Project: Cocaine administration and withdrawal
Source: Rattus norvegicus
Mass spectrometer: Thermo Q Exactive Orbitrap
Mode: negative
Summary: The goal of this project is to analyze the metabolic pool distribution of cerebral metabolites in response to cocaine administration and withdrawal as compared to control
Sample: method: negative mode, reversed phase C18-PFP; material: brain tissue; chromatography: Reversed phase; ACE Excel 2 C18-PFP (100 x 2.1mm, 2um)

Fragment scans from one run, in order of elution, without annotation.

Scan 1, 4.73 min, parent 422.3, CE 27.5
124.0(44%) 202.9(22%) 232.0(24%) 256.1(43%) 257.2(7%) 316.0(100%) 317.2(24%) 377.2(9%) 378.2(11%) 379.1(7%) 380.8(5%) 403.4(4%) 404.2(6%) 405.2(11%) 406.2(8%) 407.3(6%)

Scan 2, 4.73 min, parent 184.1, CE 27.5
68.9(10%) 88.9(50%) 93.1(7%) 100.9(7%) 109.0(24%) 112.9(11%) 115.7(6%) 125.0(9%) 137.1(12%) 138.9(100%) 139.9(8%) 140.9(6%) 142.7(5%) 153.0(7%) 155.0(7%) 165.0(55%) 165.9(8%) 167.1(8%)

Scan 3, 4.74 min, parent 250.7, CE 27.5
134.9(9%) 137.0(10%) 137.9(8%) 174.6(12%) 178.3(14%) 180.3(14%) 183.0(14%) 188.9(31%) 192.5(10%) 203.4(11%) 205.4(11%) 206.3(100%) 206.9(78%) 217.9(7%) 221.4(15%) 232.1(25%) 233.2(29%) 235.0(22%)

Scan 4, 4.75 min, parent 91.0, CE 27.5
59.0(4%) 70.9(5%) 89.0(4%) 90.9(100%)

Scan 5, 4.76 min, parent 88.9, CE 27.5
88.0(7%) 88.9(100%)

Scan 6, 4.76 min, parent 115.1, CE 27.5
70.9(13%) 97.0(2%) 114.9(100%)

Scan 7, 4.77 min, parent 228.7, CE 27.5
183.4(5%) 184.8(39%) 188.9(100%) 210.3(7%) 211.1(7%)

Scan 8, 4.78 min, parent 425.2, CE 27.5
381.1(100%) 382.3(25%)

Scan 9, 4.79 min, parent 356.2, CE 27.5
162.0(100%) 263.2(6%) 337.3(9%)

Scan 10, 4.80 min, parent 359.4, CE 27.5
203.2(5%) 217.1(5%) 271.2(8%) 297.2(100%) 298.2(21%) 315.2(77%) 316.2(17%) 341.2(42%) 342.2(9%)

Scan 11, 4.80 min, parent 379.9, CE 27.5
348.0(100%)

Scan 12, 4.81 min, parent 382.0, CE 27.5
348.9(31%) 349.9(100%)

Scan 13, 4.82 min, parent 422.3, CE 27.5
123.9(23%) 203.0(6%) 232.0(17%) 256.0(24%) 316.1(100%) 317.2(14%)

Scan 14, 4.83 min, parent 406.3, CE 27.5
225.2(6%) 288.1(43%) 289.1(5%) 332.2(28%) 362.1(100%) 363.3(15%)

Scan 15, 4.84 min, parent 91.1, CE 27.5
58.9(6%) 71.0(7%) 89.0(4%) 90.9(100%)

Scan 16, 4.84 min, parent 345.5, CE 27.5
271.1(6%) 280.4(51%) 281.4(100%) 282.4(58%) 283.5(10%) 324.4(14%) 325.5(33%) 326.5(18%)

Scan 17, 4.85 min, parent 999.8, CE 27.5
980.5(24%) 985.4(100%)

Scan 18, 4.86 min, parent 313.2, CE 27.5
251.3(100%) 252.3(14%) 295.2(46%) 296.3(8%)

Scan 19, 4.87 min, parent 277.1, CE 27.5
205.1(45%) 206.2(5%) 221.1(5%) 233.1(100%) 234.2(9%)

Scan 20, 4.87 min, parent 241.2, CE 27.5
111.0(18%) 127.0(26%) 129.1(4%) 169.0(5%) 195.1(5%) 197.1(100%) 198.2(9%) 222.0(8%) 223.2(47%) 224.1(13%) 225.1(5%) 241.3(6%)

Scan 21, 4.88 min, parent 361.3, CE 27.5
299.2(100%) 300.3(23%) 317.2(24%) 318.2(6%) 325.4(4%) 343.3(44%) 344.4(9%)

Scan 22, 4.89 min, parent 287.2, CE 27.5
171.1(7%) 224.9(4%) 241.4(4%) 243.0(12%) 251.3(8%) 267.2(8%) 269.2(100%) 270.2(20%)

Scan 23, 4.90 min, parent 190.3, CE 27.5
189.4(10%) 190.2(100%)

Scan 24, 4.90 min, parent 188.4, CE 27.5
84.9(6%) 111.1(8%) 115.1(4%) 125.1(13%) 140.9(5%) 144.8(15%) 169.1(100%) 170.2(19%) 171.0(4%) 173.0(19%) 173.9(8%)

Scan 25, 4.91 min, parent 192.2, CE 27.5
191.2(100%) 192.2(21%)

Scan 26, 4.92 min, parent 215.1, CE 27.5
169.2(36%) 179.1(7%) 195.2(5%) 197.1(100%)

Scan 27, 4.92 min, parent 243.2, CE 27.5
98.8(6%) 112.1(7%) 113.1(13%) 114.1(7%) 127.2(34%) 128.0(21%) 129.0(76%) 130.0(60%) 131.2(10%) 197.1(54%) 198.2(17%) 199.1(7%) 213.0(13%) 222.0(7%) 224.2(100%) 225.2(90%) 226.3(14%) 243.2(8%)

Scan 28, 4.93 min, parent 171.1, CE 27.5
127.1(1%) 153.0(1%) 171.1(100%)

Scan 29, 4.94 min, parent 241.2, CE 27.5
97.0(4%) 113.0(46%) 127.1(100%) 129.0(15%) 184.2(7%) 197.1(4%) 223.1(73%)

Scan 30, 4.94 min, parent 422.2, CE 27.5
123.9(42%) 151.0(5%) 202.9(24%) 232.1(26%) 256.1(29%) 314.4(4%) 316.1(100%) 317.2(12%) 377.2(7%) 378.2(5%) 390.2(4%) 405.2(5%) 406.2(5%)
